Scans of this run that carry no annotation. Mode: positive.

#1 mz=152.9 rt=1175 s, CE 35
57.1 7
59.1 3
80.9 7
83.1 4
88.9 4
91.1 7
93.1 27
95.1 39
96.9 12
107.1 27
109.0 54
110.5 11
111.2 56
112.0 100
123.2 6
124.2 9
125.0 44
126.0 23
127.1 6
129.8 8
132.3 13
133.1 6
134.2 13
135.1 100
136.1 8
138.2 5
141.1 22
143.7 8
146.1 4
149.8 3
153.0 3

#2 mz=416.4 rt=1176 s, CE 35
318.5 5
332.2 6
334.6 6
352.9 5
354.6 5
366.8 3
370.3 23
371.2 100
372.3 4
374.9 7
375.8 4
388.1 4
392.2 4
393.4 4
395.1 7
397.8 16
398.9 4

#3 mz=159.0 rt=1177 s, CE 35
90.9 7
96.9 34
107.0 52
114.0 4
114.9 6
116.0 3
116.9 100
118.0 5
128.9 5
137.4 5
138.3 4
141.0 5
146.5 8

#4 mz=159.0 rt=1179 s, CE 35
91.0 5
96.9 49
107.0 55
114.0 3
114.9 10
116.1 3
117.0 100
118.0 6
129.0 4
137.6 11
138.7 4
141.0 4
146.4 9
147.2 3
155.5 4

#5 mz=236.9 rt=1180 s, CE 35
86.1 18
87.1 13
177.2 3
179.1 6
180.2 4
191.2 5
194.1 5
195.9 58
208.2 7
209.2 5
213.8 14
219.0 100
221.2 13
222.2 7
237.0 27

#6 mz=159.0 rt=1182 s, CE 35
91.0 7
96.9 34
107.0 55
114.0 4
114.9 8
116.4 7
117.0 100
117.9 6
128.8 4
137.4 7
138.3 4
141.1 4
146.4 9
147.6 3

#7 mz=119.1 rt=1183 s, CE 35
60.1 13
62.8 3
69.0 53
77.0 4
91.0 24
98.3 96
99.0 8
100.3 3
101.1 7
104.5 4
105.6 5
107.3 100
108.1 7
110.0 53
116.0 9
117.1 3
118.9 22

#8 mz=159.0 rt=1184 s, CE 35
90.9 8
96.9 36
107.0 50
114.0 3
115.0 7
116.0 4
116.9 100
118.1 5
128.9 3
137.4 6
138.4 4
141.0 4
146.3 6

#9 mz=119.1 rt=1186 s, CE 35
59.9 20
69.0 100
73.1 3
78.0 4
82.8 3
86.9 3
91.1 38
98.4 98
99.1 10
100.0 3
101.0 7
105.5 6
107.2 90
109.9 58
116.1 4
119.0 21

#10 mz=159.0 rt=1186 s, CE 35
90.9 7
97.0 33
106.9 49
115.0 7
117.0 100
118.0 4
129.0 3
137.7 7
141.0 4
146.5 8

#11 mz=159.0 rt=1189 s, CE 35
91.0 8
97.0 36
107.0 52
114.1 3
114.9 7
116.0 3
116.9 100
118.0 6
128.9 4
137.6 8
141.1 5
146.4 9
147.2 3

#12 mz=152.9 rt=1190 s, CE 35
57.0 3
80.9 4
83.2 3
93.1 22
95.1 37
97.1 9
107.1 21
109.1 46
110.9 70
112.0 98
122.8 4
124.2 9
125.1 32
126.0 22
127.1 4
129.8 5
131.9 15
132.6 17
134.2 10
135.1 100
136.0 5
137.1 5
141.2 20
143.5 6
144.4 5
153.0 3

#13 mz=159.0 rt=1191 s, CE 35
91.0 8
97.0 37
107.1 50
114.9 6
116.0 4
116.9 100
118.0 6
129.0 4
137.6 8
141.1 4
146.5 9

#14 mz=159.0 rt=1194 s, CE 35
76.9 3
90.9 8
97.0 33
106.9 53
114.1 3
114.9 6
115.9 4
116.9 100
118.0 6
129.0 3
137.7 9
141.1 4
146.6 8

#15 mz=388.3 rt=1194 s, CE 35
371.2 100

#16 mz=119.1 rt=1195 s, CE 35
59.9 15
69.0 64
86.9 4
91.0 20
98.5 100
107.3 55
108.2 3
109.9 45
111.2 4
116.1 6
119.0 20

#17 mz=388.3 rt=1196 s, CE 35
371.3 100
372.4 8

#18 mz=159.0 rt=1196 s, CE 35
76.9 8
81.1 4
91.0 19
96.9 100
107.0 5
113.0 6
114.2 5
115.0 19
116.9 11
118.0 14
129.0 8
131.1 5
137.9 4
141.1 4
147.0 6

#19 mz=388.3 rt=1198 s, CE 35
371.3 100
372.3 10

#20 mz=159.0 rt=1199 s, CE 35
77.0 7
91.0 17
96.9 100
106.9 8
112.9 5
114.0 3
115.0 19
116.9 9
117.9 17
128.9 9
131.0 4
138.0 6
141.1 4
147.2 6

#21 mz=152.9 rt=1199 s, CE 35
81.1 7
89.0 3
91.0 7
93.1 22
95.1 29
97.1 11
107.1 13
109.0 30
110.0 4
111.0 46
112.0 82
124.1 5
125.0 31
126.0 19
130.1 6
132.3 11
133.7 9
135.0 100
136.0 4
141.0 10
143.5 4
144.2 3
150.7 4

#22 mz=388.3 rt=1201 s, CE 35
347.0 4
371.2 100
372.3 16

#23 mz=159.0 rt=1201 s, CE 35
77.0 8
81.0 4
91.0 21
97.0 100
107.0 6
113.0 5
115.0 22
117.0 11
117.9 15
129.0 9
131.0 5
138.2 6
141.0 6
146.9 5

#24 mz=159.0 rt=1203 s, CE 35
77.0 3
90.9 7
96.9 31
106.9 48
114.9 6
116.0 3
117.0 100
118.0 5
128.8 3
137.8 7
146.4 7

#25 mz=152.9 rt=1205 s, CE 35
57.0 3
81.1 4
83.0 6
91.1 4
93.0 16
95.0 33
97.1 10
107.0 23
109.0 36
110.1 8
111.0 39
112.0 83
118.0 3
124.1 4
125.1 29
126.0 18
127.1 7
129.9 6
132.2 17
133.4 3
134.1 8
135.1 100
136.0 6
141.3 7
143.8 5

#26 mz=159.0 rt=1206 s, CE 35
77.0 3
91.0 7
97.0 33
106.9 51
115.0 6
116.2 5
116.9 100
118.0 6
129.0 3
137.4 6
138.3 4
141.0 3
146.3 6
147.4 5

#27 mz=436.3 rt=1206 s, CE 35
201.2 5
279.2 5
356.6 5
391.6 88
392.3 100
419.0 12

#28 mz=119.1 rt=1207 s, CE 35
60.0 15
69.0 100
87.0 10
91.0 47
91.8 4
95.7 5
98.5 98
102.1 4
105.2 6
107.4 73
108.2 3
110.0 82
116.2 16
118.9 32

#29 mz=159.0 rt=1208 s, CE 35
77.0 4
90.9 9
96.9 33
107.0 52
115.0 8
116.2 4
117.0 100
117.9 5
129.0 4
137.4 6
138.3 4
141.1 4
146.5 6

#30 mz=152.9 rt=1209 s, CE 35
70.9 4
81.1 5
83.1 6
84.9 3
93.0 14
94.5 3
95.1 35
97.1 10
107.1 15
109.1 25
111.1 42
112.0 71
122.9 3
124.2 6
125.0 28
126.0 11
127.2 4
129.9 5
132.1 9
132.8 7
134.1 7
135.1 100
136.1 5
140.8 15
141.5 14
143.3 6

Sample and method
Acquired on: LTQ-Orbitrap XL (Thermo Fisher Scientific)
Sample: blank or medium control
Study: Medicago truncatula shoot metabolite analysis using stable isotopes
